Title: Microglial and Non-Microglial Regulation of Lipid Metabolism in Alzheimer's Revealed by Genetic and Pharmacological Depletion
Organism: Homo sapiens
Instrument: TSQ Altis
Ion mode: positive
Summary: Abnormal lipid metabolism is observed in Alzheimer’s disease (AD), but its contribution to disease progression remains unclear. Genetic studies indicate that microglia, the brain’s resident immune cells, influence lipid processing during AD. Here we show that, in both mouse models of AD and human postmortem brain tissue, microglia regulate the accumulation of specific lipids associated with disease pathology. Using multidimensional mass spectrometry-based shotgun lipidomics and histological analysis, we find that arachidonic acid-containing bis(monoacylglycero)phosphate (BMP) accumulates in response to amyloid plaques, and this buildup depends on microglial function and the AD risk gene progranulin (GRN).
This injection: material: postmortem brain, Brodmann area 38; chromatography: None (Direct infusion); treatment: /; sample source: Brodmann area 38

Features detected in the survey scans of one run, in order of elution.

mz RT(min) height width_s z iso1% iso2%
537.5 0.50 5.5e5 17 - - -
914.0 0.52 8.3e5 28 - - -
914.8 0.52 7.8e5 16 - - -
590.9 0.52 6.1e5 13 - - -
644.1 0.52 5.2e5 26 - - -
726.3 0.52 4.9e5 17 - - -
721.0 0.53 6.7e5 8 - - -
562.7 0.53 5.5e5 13 - - -
687.0 0.55 1.5e6 8 - - -
719.9 0.55 8.0e5 4 - - -
754.9 0.55 6.4e5 14 - - -
779.3 0.55 6.1e5 15 - - -
631.7 0.57 7.4e5 16 - - -
936.2 0.57 5.0e5 22 1 78 -
648.4 0.57 4.9e5 31 - - -
637.2 0.58 1.2e6 292 - - -
674.6 0.58 8.1e5 7 - - -
692.1 0.58 7.0e5 13 1 54 -
604.8 0.58 6.6e5 13 - - -
627.3 0.58 5.7e5 278 - - -
528.2 0.58 5.6e5 38 - - -
639.8 0.58 5.6e5 14 - - -
676.9 0.58 5.4e5 15 - - -
810.4 0.58 5.3e5 22 - - -
667.5 0.58 5.3e5 6 - - -
883.7 0.60 8.2e5 11 1 84 -
621.4 0.60 7.6e5 12 - - -
613.8 0.60 7.3e5 23 - - -
620.5 0.60 7.2e5 291 - - -
662.5 0.60 6.7e5 28 - - -
562.2 0.60 6.2e5 26 - - -
557.3 0.60 5.3e5 30 - - -
592.0 0.60 5.1e5 11 - - -
966.5 0.60 4.9e5 291 - - -
577.0 0.62 7.0e5 13 - - -
714.6 0.62 5.8e5 15 - - -
685.4 0.63 9.1e5 26 - - -
675.0 0.63 8.0e5 270 - - -
584.0 0.63 7.9e5 26 - - -
585.2 0.63 6.4e5 24 - - -
